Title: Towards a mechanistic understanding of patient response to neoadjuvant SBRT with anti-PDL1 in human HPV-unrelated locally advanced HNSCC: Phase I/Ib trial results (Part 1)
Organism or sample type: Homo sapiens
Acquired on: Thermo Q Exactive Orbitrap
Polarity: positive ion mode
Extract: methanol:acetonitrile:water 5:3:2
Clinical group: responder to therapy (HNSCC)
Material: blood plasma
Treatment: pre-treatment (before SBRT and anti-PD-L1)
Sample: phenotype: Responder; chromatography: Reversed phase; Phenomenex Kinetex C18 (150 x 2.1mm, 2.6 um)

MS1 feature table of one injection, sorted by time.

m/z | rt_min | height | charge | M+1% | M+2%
483.327 | 2.06 | 1.8e4 | - | - | -
818.602 | 2.06 | 1.7e4 | - | - | -
136.112 | 2.06 | 1.6e4 | - | - | -
277.180 | 2.06 | 1.5e4 | - | - | -
752.557 | 2.06 | 1.5e4 | - | - | -
255.206 | 2.06 | 1.5e4 | - | - | -
780.587 | 2.06 | 1.2e4 | - | - | -
251.128 | 2.06 | 1.2e5 | - | - | -
217.105 | 2.06 | 7.4e4 | - | - | -
192.138 | 2.06 | 4.3e4 | - | - | -
209.117 | 2.06 | 3.8e4 | - | - | -
108.081 | 2.06 | 3.3e4 | - | - | -
593.333 | 2.06 | 3.2e4 | - | - | -
233.078 | 2.06 | 2.2e4 | - | - | -
396.311 | 2.06 | 2.1e4 | - | - | -
797.528 | 2.06 | 1.2e4 | - | - | -
258.279 | 2.06 | 1.2e4 | - | - | -
372.243 | 2.07 | 2.2e5 | 1 | 27 | -
725.529 | 2.08 | 5.1e3 | - | - | -
327.008 | 2.08 | 4.0e4 | - | - | -
225.149 | 2.08 | 1.2e4 | - | - | -
270.315 | 2.08 | 1.2e4 | - | - | -
144.138 | 2.08 | 8.0e3 | - | - | -
227.154 | 2.08 | 6.4e3 | - | - | -
329.005 | 2.09 | 4.3e4 | - | - | -
311.185 | 2.09 | 2.9e4 | - | - | -
282.279 | 2.09 | 2.9e4 | - | - | -
331.002 | 2.09 | 1.3e4 | - | - | -
251.000 | 2.09 | 1.0e4 | - | - | -
174.149 | 2.09 | 7.4e3 | - | - | -
246.134 | 2.09 | 7.2e3 | - | - | -
798.537 | 2.09 | 7.2e3 | - | - | -
225.139 | 2.09 | 5.8e3 | - | - | -
305.222 | 2.10 | 3.1e4 | - | - | -
283.238 | 2.10 | 2.7e4 | 1 | 22 | -
387.193 | 2.10 | 2.4e4 | - | - | -
300.290 | 2.10 | 2.1e4 | - | - | -
258.206 | 2.10 | 1.0e4 | - | - | -
183.174 | 2.10 | 5.4e3 | - | - | -
460.269 | 2.11 | 2.3e5 | 1 | 27 | -
90.977 | 2.11 | 4.0e4 | - | - | -
177.055 | 2.11 | 3.3e4 | - | - | -
122.925 | 2.11 | 2.6e4 | - | - | -
422.326 | 2.11 | 2.3e4 | - | - | -
129.139 | 2.11 | 2.1e4 | - | - | -
194.154 | 2.11 | 1.1e4 | - | - | -
364.357 | 2.11 | 7.1e3 | - | - | -
285.131 | 2.11 | 6.3e3 | - | - | -
767.543 | 2.11 | 5.2e3 | - | - | -
432.238 | 2.11 | 1.5e5 | 1 | 26 | -
74.061 | 2.11 | 9.4e4 | - | - | -
437.193 | 2.11 | 5.0e4 | 1 | 24 | -
119.086 | 2.11 | 3.1e4 | - | - | -
295.190 | 2.11 | 2.7e4 | 1 | 19 | -
281.138 | 2.11 | 1.7e4 | - | - | -
299.149 | 2.11 | 8.7e3 | - | - | -
488.301 | 2.11 | 8.0e3 | - | - | -
247.097 | 2.11 | 8.0e3 | - | - | -
372.311 | 2.12 | 5.1e4 | 1 | 27 | -
286.144 | 2.13 | 2.2e5 | 1 | 17 | -
304.300 | 2.13 | 8.2e4 | 1 | 19 | -
225.196 | 2.13 | 4.5e4 | 1 | 12 | 17
172.170 | 2.13 | 2.9e4 | - | - | -
453.167 | 2.13 | 2.8e4 | - | - | -
213.196 | 2.13 | 7.5e3 | - | - | -
339.345 | 2.13 | 5.6e3 | - | - | -
201.185 | 2.14 | 5.7e3 | - | - | -
751.545 | 2.14 | 4.4e3 | - | - | -
585.270 | 2.15 | 1.3e4 | - | - | -
137.133 | 2.15 | 1.1e4 | - | - | -
179.107 | 2.15 | 7.2e3 | - | - | -
212.201 | 2.16 | 1.7e5 | 1 | 14 | -
256.300 | 2.16 | 1.2e5 | 1 | 22 | -
398.326 | 2.16 | 5.4e4 | 1 | 29 | -
448.342 | 2.18 | 1.7e4 | - | - | -
358.279 | 2.18 | 8.3e3 | - | - | -
194.118 | 2.18 | 5.0e3 | - | - | -
170.097 | 2.19 | 1.9e4 | - | - | -
302.233 | 2.19 | 1.4e4 | - | - | -
149.060 | 2.19 | 1.1e4 | - | - | -
285.206 | 2.19 | 7.3e3 | - | - | -
183.081 | 2.19 | 6.7e3 | - | - | -
223.169 | 2.19 | 5.0e3 | - | - | -
307.188 | 2.19 | 9.5e3 | - | - | -
424.342 | 2.20 | 2.3e5 | 1 | 26 | 5
616.177 | 2.20 | 3.4e4 | 1 | 45 | -
279.207 | 2.20 | 3.0e4 | - | - | -
195.102 | 2.20 | 1.4e4 | - | - | -
759.635 | 2.20 | 1.2e4 | - | - | -
298.347 | 2.20 | 1.1e4 | - | - | -
299.140 | 2.20 | 1.1e4 | - | - | -
296.295 | 2.20 | 7.9e3 | - | - | -
520.509 | 2.20 | 7.4e3 | - | - | -
352.357 | 2.21 | 2.1e4 | 1 | 30 | -
137.065 | 2.21 | 6.1e3 | - | - | -
357.279 | 2.22 | 1.9e4 | - | - | -
111.117 | 2.22 | 8.6e3 | - | - | -
281.165 | 2.23 | 4.0e4 | 1 | 21 | -
186.185 | 2.23 | 7.8e3 | - | - | -
610.184 | 2.23 | 5.0e3 | - | - | -
122.925 | 2.23 | 1.0e4 | - | - | -
186.076 | 2.23 | 7.2e3 | - | - | -
310.310 | 2.23 | 6.4e3 | - | - | -
170.081 | 2.23 | 5.8e3 | - | - | -
299.062 | 2.23 | 5.4e3 | - | - | -
207.033 | 2.23 | 4.9e3 | - | - | -
118.050 | 2.24 | 8.0e4 | - | - | -
241.074 | 2.24 | 8.4e3 | - | - | -
200.201 | 2.24 | 7.2e3 | - | - | -
142.050 | 2.24 | 5.3e3 | - | - | -
112.896 | 2.25 | 7.8e3 | - | - | -
356.070 | 2.25 | 5.3e3 | - | - | -
450.358 | 2.25 | 2.0e4 | - | - | -
227.154 | 2.25 | 7.1e3 | - | - | -
856.581 | 2.25 | 5.8e3 | - | - | -
794.565 | 2.26 | 9.9e3 | 1 | 62 | -
838.508 | 2.26 | 6.5e3 | - | - | -
111.021 | 2.26 | 5.8e3 | - | - | -
98.985 | 2.27 | 1.2e4 | - | - | -
183.088 | 2.27 | 7.4e3 | - | - | -
121.975 | 2.27 | 5.7e3 | - | - | -
89.060 | 2.27 | 5.7e3 | - | - | -
267.172 | 2.28 | 4.5e4 | - | - | -
211.109 | 2.28 | 9.1e3 | - | - | -
465.128 | 2.28 | 7.6e3 | - | - | -
332.331 | 2.29 | 3.0e4 | 1 | 23 | -
431.316 | 2.29 | 9.3e3 | - | - | -
235.169 | 2.29 | 8.6e3 | - | - | -
390.112 | 2.29 | 6.6e3 | - | - | -
206.058 | 2.29 | 6.3e3 | - | - | -
281.052 | 2.29 | 6.2e3 | - | - | -
118.065 | 2.29 | 5.8e3 | - | - | -
401.346 | 2.30 | 3.3e4 | - | - | -
163.075 | 2.30 | 1.5e4 | - | - | -
365.136 | 2.30 | 1.0e4 | - | - | -
109.076 | 2.32 | 4.0e4 | - | - | -
101.060 | 2.32 | 9.1e3 | - | - | -
121.059 | 2.32 | 7.3e3 | - | - | -
134.045 | 2.32 | 6.3e3 | - | - | -
400.342 | 2.32 | 1.4e5 | - | - | -
253.227 | 2.32 | 2.6e4 | - | - | -
399.251 | 2.32 | 2.1e4 | - | - | -
219.174 | 2.32 | 2.0e4 | - | - | -
200.201 | 2.32 | 1.3e4 | - | - | -
224.067 | 2.32 | 1.1e4 | - | - | -
136.076 | 2.32 | 1.1e4 | - | - | -
221.084 | 2.32 | 1.1e4 | - | - | -
192.088 | 2.32 | 6.2e3 | - | - | -
150.078 | 2.32 | 5.2e3 | - | - | -
207.033 | 2.33 | 8.2e3 | - | - | -
147.078 | 2.33 | 6.7e3 | - | - | -
123.069 | 2.33 | 5.3e3 | - | - | -
426.357 | 2.34 | 2.9e5 | 1 | 25 | 4
272.258 | 2.34 | 1.6e4 | - | - | -
149.023 | 2.35 | 9.1e4 | - | - | -
279.159 | 2.35 | 8.8e4 | 1 | 21 | -
366.373 | 2.35 | 5.6e4 | 1 | 29 | -
301.141 | 2.35 | 3.5e4 | - | - | -
326.378 | 2.35 | 2.3e4 | - | - | -
205.086 | 2.35 | 2.3e4 | - | - | -
190.050 | 2.35 | 1.9e4 | - | - | -
71.025 | 2.35 | 7.1e3 | - | - | -
70.041 | 2.35 | 6.8e3 | - | - | -
83.040 | 2.36 | 1.5e4 | - | - | -
317.115 | 2.36 | 1.4e4 | - | - | -
118.065 | 2.36 | 1.0e4 | - | - | -
356.070 | 2.36 | 9.6e3 | - | - | -
73.077 | 2.36 | 9.3e3 | - | - | -
156.066 | 2.36 | 9.1e3 | - | - | -
192.124 | 2.36 | 9.0e3 | - | - | -
234.099 | 2.36 | 8.4e3 | - | - | -
121.975 | 2.36 | 8.0e3 | - | - | -
103.087 | 2.36 | 7.1e3 | - | - | -
340.357 | 2.36 | 8.3e4 | 1 | 19 | -
834.599 | 2.36 | 2.5e4 | - | - | -
284.331 | 2.36 | 2.4e4 | - | - | -
83.081 | 2.36 | 2.3e4 | - | - | -
82.638 | 2.36 | 2.1e4 | - | - | -
83.041 | 2.36 | 1.8e4 | - | - | -
119.082 | 2.36 | 1.1e4 | - | - | -
152.071 | 2.36 | 1.1e4 | - | - | -
194.140 | 2.36 | 9.7e3 | - | - | -
142.050 | 2.36 | 9.4e3 | - | - | -
151.087 | 2.36 | 7.0e3 | - | - | -
123.056 | 2.37 | 1.5e5 | - | - | -
796.582 | 2.37 | 2.6e4 | - | - | -
452.373 | 2.37 | 1.5e4 | - | - | -
227.104 | 2.37 | 1.1e4 | - | - | -
782.060 | 2.37 | 9.7e3 | - | - | -
299.079 | 2.37 | 9.7e3 | - | - | -
795.572 | 2.37 | 7.9e3 | - | - | -
856.580 | 2.37 | 7.6e3 | - | - | -
119.054 | 2.37 | 7.0e3 | - | - | -
72.058 | 2.37 | 6.3e3 | - | - | -
96.922 | 2.38 | 8.3e3 | - | - | -
178.081 | 2.38 | 6.3e3 | - | - | -
795.606 | 2.38 | 5.3e3 | - | - | -
325.227 | 2.39 | 1.4e4 | - | - | -
163.117 | 2.39 | 1.2e4 | - | - | -
67.030 | 2.39 | 9.0e3 | - | - | -
114.079 | 2.39 | 9.0e3 | - | - | -
804.551 | 2.39 | 6.0e4 | - | - | -
756.552 | 2.39 | 2.4e4 | - | - | -
112.040 | 2.39 | 1.1e4 | - | - | -
776.606 | 2.39 | 9.1e3 | - | - | -
118.065 | 2.39 | 8.0e3 | - | - | -
124.076 | 2.39 | 7.5e3 | - | - | -
147.078 | 2.40 | 1.5e4 | - | - | -
391.284 | 2.40 | 1.0e4 | - | - | -
153.127 | 2.40 | 9.3e3 | - | - | -
127.074 | 2.40 | 8.1e3 | - | - | -
248.059 | 2.41 | 9.9e3 | - | - | -
125.059 | 2.41 | 7.4e3 | - | - | -
186.087 | 2.41 | 1.2e4 | - | - | -
85.053 | 2.41 | 1.1e4 | - | - | -
136.076 | 2.41 | 9.9e3 | - | - | -
172.170 | 2.41 | 7.4e3 | - | - | -
669.176 | 2.42 | 1.2e4 | - | - | -
168.066 | 2.42 | 8.3e3 | - | - | -
152.046 | 2.42 | 7.9e3 | - | - | -
82.043 | 2.42 | 7.4e3 | - | - | -
281.165 | 2.43 | 8.0e3 | - | - | -
170.081 | 2.43 | 6.4e3 | - | - | -
668.177 | 2.43 | 1.2e4 | - | - | -
131.534 | 2.43 | 6.9e3 | - | - | -
158.081 | 2.44 | 1.1e4 | - | - | -
85.029 | 2.44 | 1.1e4 | - | - | -
154.093 | 2.44 | 8.7e3 | - | - | -
230.103 | 2.44 | 6.7e3 | - | - | -
135.003 | 2.45 | 1.1e4 | - | - | -
70.041 | 2.45 | 7.1e3 | - | - | -
795.572 | 2.45 | 6.6e3 | - | - | -
151.087 | 2.46 | 6.4e3 | - | - | -
144.138 | 2.46 | 6.3e3 | - | - | -
158.964 | 2.46 | 9.8e3 | - | - | -
113.091 | 2.46 | 6.8e3 | - | - | -
463.130 | 2.47 | 9.0e4 | 1 | 33 | 21
781.554 | 2.47 | 8.3e4 | - | - | -
146.118 | 2.47 | 6.8e4 | - | - | -
343.295 | 2.47 | 3.4e4 | - | - | -
805.554 | 2.47 | 3.0e4 | - | - | -
480.157 | 2.47 | 2.9e4 | - | - | -
94.066 | 2.47 | 2.8e4 | - | - | -
610.184 | 2.47 | 1.3e4 | - | - | -
119.082 | 2.47 | 1.2e4 | - | - | -
169.145 | 2.47 | 1.1e4 | - | - | -
132.003 | 2.47 | 1.0e4 | - | - | -
154.134 | 2.47 | 9.6e3 | - | - | -
629.195 | 2.47 | 8.2e3 | - | - | -
771.570 | 2.47 | 7.4e3 | - | - | -
121.064 | 2.48 | 1.3e5 | - | - | -
149.071 | 2.48 | 1.3e4 | - | - | -
147.079 | 2.48 | 1.2e4 | - | - | -
194.140 | 2.48 | 7.1e3 | - | - | -
141.014 | 2.49 | 9.9e3 | - | - | -
204.124 | 2.49 | 8.5e3 | - | - | -
112.059 | 2.49 | 6.6e3 | - | - | -
120.081 | 2.50 | 7.1e3 | - | - | -
167.082 | 2.50 | 6.4e3 | - | - | -
360.362 | 2.51 | 1.3e4 | - | - | -
268.263 | 2.51 | 7.3e3 | - | - | -
217.105 | 2.52 | 2.4e4 | - | - | -
356.070 | 2.52 | 9.6e3 | - | - | -
429.089 | 2.52 | 8.0e3 | - | - | -
555.176 | 2.52 | 7.2e3 | - | - | -
82.639 | 2.53 | 2.4e4 | - | - | -
129.055 | 2.53 | 1.4e4 | - | - | -
324.326 | 2.54 | 1.3e5 | 1 | 20 | -
654.331 | 2.54 | 7.3e4 | 1 | 48 | -
637.305 | 2.54 | 5.4e4 | - | - | -
279.232 | 2.54 | 1.8e4 | - | - | -
682.362 | 2.54 | 1.6e4 | - | - | -
430.389 | 2.54 | 1.5e4 | - | - | -
241.074 | 2.54 | 1.5e4 | - | - | -
162.077 | 2.54 | 1.1e4 | - | - | -
524.371 | 2.54 | 1.1e4 | - | - | -
118.065 | 2.54 | 9.5e3 | - | - | -
178.081 | 2.54 | 8.9e3 | - | - | -
768.587 | 2.54 | 8.8e3 | - | - | -
763.597 | 2.54 | 8.5e3 | - | - | -
125.059 | 2.54 | 7.9e3 | - | - | -
125.035 | 2.54 | 6.3e3 | - | - | -
228.232 | 2.54 | 1.0e4 | - | - | -
196.091 | 2.55 | 1.0e4 | - | - | -
115.039 | 2.55 | 1.0e4 | - | - | -
160.080 | 2.55 | 9.4e3 | - | - | -
170.081 | 2.55 | 9.2e3 | - | - | -
86.072 | 2.55 | 8.5e3 | - | - | -
151.087 | 2.55 | 8.3e3 | - | - | -
428.373 | 2.56 | 4.0e4 | 1 | 28 | -
119.082 | 2.56 | 9.7e3 | - | - | -
85.068 | 2.57 | 1.7e4 | - | - | -
538.150 | 2.57 | 1.1e4 | - | - | -
595.135 | 2.57 | 1.0e4 | - | - | -
123.069 | 2.57 | 9.9e3 | - | - | -
299.079 | 2.57 | 9.7e3 | - | - | -
189.077 | 2.57 | 8.1e3 | - | - | -
140.127 | 2.57 | 6.5e3 | - | - | -
69.046 | 2.57 | 7.4e4 | - | - | -
113.060 | 2.57 | 4.2e4 | - | - | -
521.136 | 2.57 | 1.7e4 | - | - | -
299.062 | 2.57 | 9.7e3 | - | - | -
121.051 | 2.57 | 9.3e3 | - | - | -
269.107 | 2.57 | 9.2e3 | - | - | -
281.052 | 2.57 | 9.0e3 | - | - | -
112.095 | 2.57 | 9.0e3 | - | - | -
168.113 | 2.57 | 8.9e3 | - | - | -
156.066 | 2.57 | 8.4e3 | - | - | -
150.078 | 2.57 | 8.2e3 | - | - | -
230.103 | 2.57 | 8.1e3 | - | - | -
70.041 | 2.57 | 8.1e3 | - | - | -
465.128 | 2.57 | 8.1e3 | - | - | -
127.062 | 2.57 | 7.8e3 | - | - | -
167.081 | 2.57 | 7.8e3 | - | - | -
111.056 | 2.58 | 1.0e5 | - | - | -
90.092 | 2.58 | 1.2e4 | - | - | -
139.159 | 2.58 | 8.6e3 | - | - | -
166.086 | 2.58 | 8.5e3 | - | - | -
178.097 | 2.58 | 8.5e3 | - | - | -
152.045 | 2.58 | 8.1e3 | - | - | -
79.042 | 2.58 | 7.7e3 | - | - | -
248.059 | 2.58 | 6.6e3 | - | - | -
234.098 | 2.59 | 1.3e4 | - | - | -
224.067 | 2.59 | 9.5e3 | - | - | -
143.045 | 2.59 | 8.5e3 | - | - | -
85.062 | 2.59 | 6.9e3 | - | - | -
256.263 | 2.59 | 1.2e4 | - | - | -
785.650 | 2.59 | 1.1e4 | - | - | -
518.322 | 2.59 | 9.3e3 | - | - | -
776.606 | 2.59 | 9.1e3 | - | - | -
315.093 | 2.59 | 8.9e3 | - | - | -
831.569 | 2.59 | 7.6e3 | - | - | -
763.595 | 2.59 | 7.5e3 | - | - | -
176.101 | 2.59 | 7.5e3 | - | - | -
236.114 | 2.59 | 7.4e3 | - | - | -
146.118 | 2.60 | 4.8e4 | - | - | -
838.509 | 2.60 | 1.6e4 | - | - | -
100.113 | 2.60 | 1.5e4 | - | - | -
240.232 | 2.60 | 1.4e4 | - | - | -
454.389 | 2.60 | 1.0e4 | - | - | -
105.043 | 2.61 | 1.4e5 | - | - | -
80.949 | 2.61 | 8.3e4 | - | - | -
794.565 | 2.61 | 1.6e4 | 1 | 54 | -
121.975 | 2.61 | 1.6e4 | - | - | -
96.922 | 2.61 | 1.4e4 | - | - | -
556.442 | 2.61 | 1.3e4 | - | - | -
135.003 | 2.61 | 8.7e3 | - | - | -
108.081 | 2.61 | 2.3e4 | - | - | -
235.093 | 2.61 | 6.3e3 | - | - | -
512.416 | 2.62 | 1.5e4 | - | - | -
828.550 | 2.62 | 1.4e4 | - | - | -
142.050 | 2.62 | 7.5e3 | - | - | -
94.041 | 2.62 | 6.1e3 | - | - | -
154.093 | 2.62 | 5.9e3 | - | - | -
217.104 | 2.63 | 2.8e4 | - | - | -
468.389 | 2.63 | 2.3e4 | - | - | -
424.363 | 2.63 | 1.8e4 | - | - | -
380.337 | 2.63 | 1.7e4 | - | - | -
429.318 | 2.63 | 1.3e4 | - | - | -
194.140 | 2.63 | 1.1e4 | - | - | -
629.195 | 2.63 | 9.7e3 | - | - | -
385.292 | 2.63 | 9.2e3 | - | - | -
153.139 | 2.63 | 7.6e3 | - | - | -
336.311 | 2.64 | 1.5e4 | - | - | -
172.170 | 2.64 | 6.1e3 | - | - | -
170.081 | 2.64 | 5.8e3 | - | - | -
113.060 | 2.65 | 4.5e4 | - | - | -
87.045 | 2.65 | 9.4e3 | - | - | -
79.042 | 2.65 | 9.4e3 | - | - | -
114.079 | 2.65 | 9.0e3 | - | - | -
228.232 | 2.65 | 8.0e3 | - | - | -
87.081 | 2.65 | 7.7e3 | - | - | -
168.113 | 2.65 | 7.6e3 | - | - | -
145.097 | 2.66 | 1.1e4 | - | - | -
269.107 | 2.66 | 6.9e3 | - | - | -
103.087 | 2.66 | 6.6e3 | - | - | -
247.096 | 2.66 | 1.0e4 | - | - | -
178.081 | 2.66 | 1.0e4 | - | - | -
158.056 | 2.66 | 9.1e3 | - | - | -
196.091 | 2.66 | 6.2e3 | - | - | -
180.124 | 2.66 | 5.8e3 | - | - | -
282.279 | 2.67 | 8.8e3 | - | - | -
115.076 | 2.67 | 8.1e3 | - | - | -
156.065 | 2.67 | 7.7e3 | - | - | -
97.053 | 2.67 | 7.6e3 | - | - | -
832.582 | 2.68 | 4.0e4 | - | - | -
770.566 | 2.68 | 2.1e4 | - | - | -
346.009 | 2.68 | 1.1e4 | - | - | -
391.284 | 2.68 | 8.8e3 | - | - | -
776.605 | 2.68 | 8.5e3 | - | - | -
129.102 | 2.68 | 7.1e3 | - | - | -
89.060 | 2.68 | 6.1e3 | - | - | -
82.639 | 2.68 | 2.7e4 | - | - | -
268.263 | 2.68 | 1.0e4 | - | - | -
143.045 | 2.68 | 9.9e3 | - | - | -
168.065 | 2.68 | 8.4e3 | - | - | -
104.107 | 2.69 | 2.3e5 | - | - | -
83.486 | 2.69 | 2.6e4 | - | - | -
150.128 | 2.69 | 1.5e4 | - | - | -
227.154 | 2.69 | 1.3e4 | - | - | -
